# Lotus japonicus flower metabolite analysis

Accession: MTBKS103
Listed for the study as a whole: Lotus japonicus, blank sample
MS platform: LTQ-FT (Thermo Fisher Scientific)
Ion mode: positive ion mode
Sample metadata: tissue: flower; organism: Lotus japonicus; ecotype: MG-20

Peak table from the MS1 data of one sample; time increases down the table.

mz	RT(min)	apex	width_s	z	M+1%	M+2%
680.386	30.23	2.3e4	6	-	-	-
279.155	30.24	4.7e4	3	-	-	-
735.308	30.25	1.8e4	9	-	-	-
250.209	30.26	4.9e4	3	-	-	-
753.338	30.26	2.8e4	8	-	-	-
841.333	30.26	2.5e4	8	-	-	-
972.439	30.26	1.6e4	7	-	-	-
285.212	30.28	6.8e4	3	-	-	-
752.334	30.29	7.4e4	9	-	-	-
608.255	30.29	5.5e4	9	1	31	-
249.206	30.31	6.2e4	4	-	-	-
271.188	30.31	1.6e4	26	-	-	-
252.217	30.32	6.4e4	4	-	-	-
682.329	30.32	1.8e4	5	-	-	-
266.233	30.39	7.8e4	31	-	-	-
995.485	30.40	7.7e4	9	1	43	-
1018.560	30.40	4.7e4	9	1	53	-
341.138	30.42	1.8e4	9	-	-	-
284.207	30.43	1.3e5	27	-	-	-
381.181	30.43	2.2e4	9	-	-	-
906.455	30.43	1.5e4	8	-	-	-
279.155	30.46	3.5e4	4	-	-	-
249.206	30.46	5.7e4	4	-	-	-
665.191	30.46	3.9e4	12	-	-	-
602.260	30.48	2.7e4	6	-	-	-
1175.587	30.48	2.6e4	7	1	76	-
388.256	30.49	4.2e4	6	-	-	-
686.171	30.51	2.2e4	6	-	-	-
664.188	30.51	1.1e5	27	-	-	-
549.212	30.51	1.4e4	6	-	-	-
932.320	30.52	2.8e4	14	1	46	-
972.438	30.52	1.4e4	7	-	-	-
959.487	30.54	3.2e4	6	1	50	-
478.265	30.54	1.8e4	6	-	-	-
374.192	30.55	1.7e4	6	-	-	-
207.160	30.58	1.3e5	3	-	-	-
647.272	30.60	3.5e4	7	-	-	-
271.188	30.60	1.6e4	17	-	-	-
277.139	30.63	4.9e4	3	-	-	-
648.275	30.63	1.8e4	4	-	-	-
372.260	30.64	1.1e5	7	-	-	-
614.275	30.65	1.2e5	8	1	26	-
256.176	30.65	1.4e4	29	-	-	-
742.386	30.66	5.3e4	7	1	47	-
1089.586	30.66	2.7e4	7	-	-	-
707.349	30.66	2.4e4	7	-	-	-
599.140	30.66	2.1e4	16	-	-	-
240.181	30.68	4.8e4	9	-	-	-
305.157	30.72	7.7e4	3	-	-	-
327.201	30.72	2.7e4	4	-	-	-
554.317	30.72	1.4e5	8	1	25	-
284.207	30.72	1.3e5	29	-	-	-
537.291	30.72	5.6e4	7	-	-	-
559.273	30.72	2.4e4	6	-	-	-
582.349	30.72	1.6e4	5	-	-	-
277.140	30.74	4.8e4	3	-	-	-
1149.597	30.75	5.2e4	8	1	72	-
628.290	30.75	4.8e4	9	-	-	-
294.260	30.75	2.1e4	4	-	-	-
406.243	30.75	1.7e4	6	-	-	-
249.206	30.77	6.1e4	20	1	19	-
224.186	30.77	1.5e4	22	-	-	-
373.263	30.80	1.9e4	5	-	-	-
628.351	30.81	3.9e4	2	-	-	-
240.181	30.81	4.4e4	11	-	-	-
207.160	30.83	1.3e5	3	-	-	-
975.517	30.85	2.3e4	7	1	33	-
300.200	30.86	1.4e5	3	-	-	-
344.228	30.86	1.0e5	3	-	-	-
277.141	30.86	4.9e4	3	-	-	-
709.235	30.86	1.5e4	12	-	-	-
249.206	30.86	5.5e4	5	-	-	-
252.217	30.88	6.8e4	6	-	-	-
577.155	30.88	4.4e4	12	-	-	-
804.460	30.88	4.2e4	7	1	48	-
420.296	30.88	2.9e4	12	-	-	-
593.150	30.88	1.4e4	6	-	-	-
1237.623	30.89	6.4e4	9	1	70	32
388.255	30.90	4.7e4	3	-	-	-
649.287	30.90	3.6e4	6	-	-	-
578.159	30.91	1.6e4	7	-	-	-
433.113	30.92	9.4e4	8	-	-	-
271.189	30.92	8.2e4	3	-	-	-
279.156	30.92	5.3e4	3	-	-	-
631.277	30.94	3.0e4	7	-	-	-
262.128	30.98	4.1e4	4	-	-	-
373.263	30.98	1.9e4	12	-	-	-
509.236	31.00	2.1e4	4	-	-	-
285.209	31.01	7.9e4	3	-	-	-
283.174	31.01	5.3e4	4	-	-	-
504.281	31.01	7.0e4	9	1	31	-
932.319	31.03	1.3e4	6	-	-	-
658.401	31.05	5.2e4	7	1	36	-
641.375	31.05	5.2e4	8	1	33	-
663.355	31.06	2.5e4	5	-	-	-
813.355	31.06	1.6e4	7	-	-	-
285.211	31.07	6.9e4	3	-	-	-
249.206	31.08	6.1e4	6	-	-	-
207.157	31.09	1.4e5	3	-	-	-
830.382	31.09	1.9e4	8	-	-	-
827.443	31.11	1.9e4	7	-	-	-
301.139	31.12	3.7e4	3	-	-	-
600.294	31.13	5.2e4	3	-	-	-
433.112	31.13	2.0e4	3	-	-	-
766.386	31.15	5.5e4	7	-	-	-
502.265	31.15	1.8e4	7	-	-	-
691.224	31.17	2.2e4	15	-	-	-
600.270	31.17	3.8e4	9	-	-	-
767.390	31.18	1.6e4	5	-	-	-
285.208	31.20	7.9e4	3	-	-	-
601.273	31.20	2.6e4	4	-	-	-
253.222	31.21	4.4e4	2	-	-	-
252.217	31.21	6.5e4	22	-	-	-
249.206	31.21	5.8e4	4	-	-	-
614.310	31.21	2.4e4	7	-	-	-
634.294	31.23	3.8e4	3	-	-	-
266.233	31.25	5.9e4	20	-	-	-
633.293	31.26	3.7e4	12	-	-	-
1119.559	31.26	1.7e4	9	-	-	-
992.455	31.27	1.5e4	3	-	-	-
344.227	31.29	8.4e4	4	-	-	-
644.422	31.29	2.3e4	3	-	-	-
240.181	31.31	4.1e4	5	-	-	-
681.314	31.34	1.7e4	8	-	-	-
305.156	31.35	6.4e4	3	-	-	-
388.254	31.35	4.1e4	3	-	-	-
295.267	31.37	1.1e5	49	-	-	-
329.237	31.37	4.7e4	3	-	-	-
262.130	31.38	5.5e4	3	-	-	-
252.217	31.38	6.2e4	6	-	-	-
249.206	31.38	5.2e4	6	-	-	-
523.312	31.38	2.4e4	14	-	-	-
224.186	31.38	1.4e4	20	-	-	-
709.234	31.38	1.3e4	5	-	-	-
279.157	31.40	2.4e4	3	-	-	-
974.533	31.40	1.6e4	5	-	-	-
804.459	31.45	2.5e4	6	-	-	-
658.401	31.45	1.9e4	10	-	-	-
300.201	31.46	1.1e5	3	-	-	-
249.206	31.48	5.9e4	11	-	-	-
522.327	31.48	5.1e4	8	-	-	-
266.233	31.48	4.9e4	4	-	-	-
505.301	31.49	3.1e4	9	-	-	-
540.338	31.49	1.7e4	6	-	-	-
691.224	31.49	1.4e4	9	-	-	-
285.210	31.50	8.3e4	3	-	-	-
527.283	31.51	3.1e4	8	-	-	-
890.460	31.52	7.2e4	8	1	37	-
918.492	31.52	1.4e4	7	-	-	-
957.507	31.54	9.6e4	15	1	57	29
207.161	31.57	1.4e5	3	-	-	-
266.233	31.57	5.2e4	5	-	-	-
252.217	31.58	6.4e4	14	-	-	-
271.188	31.60	8.2e4	3	-	-	-
305.158	31.60	4.6e4	3	-	-	-
260.113	31.60	3.5e4	8	-	-	-
394.207	31.60	2.4e4	8	-	-	-
249.206	31.61	4.8e4	3	1	14	-
504.280	31.61	2.3e4	8	-	-	-
554.318	31.61	1.6e4	8	-	-	-
253.219	31.63	3.1e4	3	-	-	-
436.124	31.65	2.5e4	9	-	-	-
633.292	31.66	9.3e4	9	1	35	-
295.267	31.66	5.4e4	51	-	-	-
266.233	31.69	5.6e4	15	-	-	-
501.231	31.69	2.0e4	6	-	-	-
350.254	31.69	1.6e4	6	-	-	-
1237.623	31.69	1.5e4	6	-	-	-
496.276	31.71	4.1e4	8	-	-	-
260.113	31.72	3.5e4	5	-	-	-
294.260	31.72	2.2e4	19	-	-	-
301.141	31.74	2.9e4	3	-	-	-
240.181	31.75	3.7e4	6	-	-	-
285.211	31.77	8.7e4	5	-	-	-
388.255	31.77	3.3e4	5	-	-	-
207.162	31.78	1.4e5	3	-	-	-
447.129	31.78	4.7e4	9	-	-	-
1105.581	31.80	4.0e4	9	1	54	-
1276.670	31.80	1.8e4	8	-	-	-
249.206	31.82	5.9e4	21	-	-	-
207.161	31.84	1.3e5	3	-	-	-
277.140	31.84	4.8e4	3	-	-	-
301.139	31.84	3.4e4	2	-	-	-
373.263	31.86	2.5e4	5	-	-	-
252.217	31.86	6.3e4	13	-	-	-
489.180	31.86	3.3e4	8	-	-	-
770.419	31.86	1.6e4	6	-	-	-
772.433	31.88	2.2e4	9	-	-	-
749.358	31.88	2.0e4	8	-	-	-
744.402	31.89	1.5e5	8	1	37	8
488.176	31.89	1.4e5	9	-	-	-
727.376	31.89	8.4e4	7	1	38	-
493.132	31.89	3.2e4	7	-	-	-
516.208	31.89	2.2e4	7	-	-	-
416.286	31.89	2.0e4	19	-	-	-
436.124	31.89	1.9e4	10	-	-	-
890.462	31.89	1.9e4	6	-	-	-
761.395	31.91	3.6e4	13	-	-	-
224.186	31.91	1.4e4	7	-	-	-
372.259	31.92	1.2e5	71	-	-	-
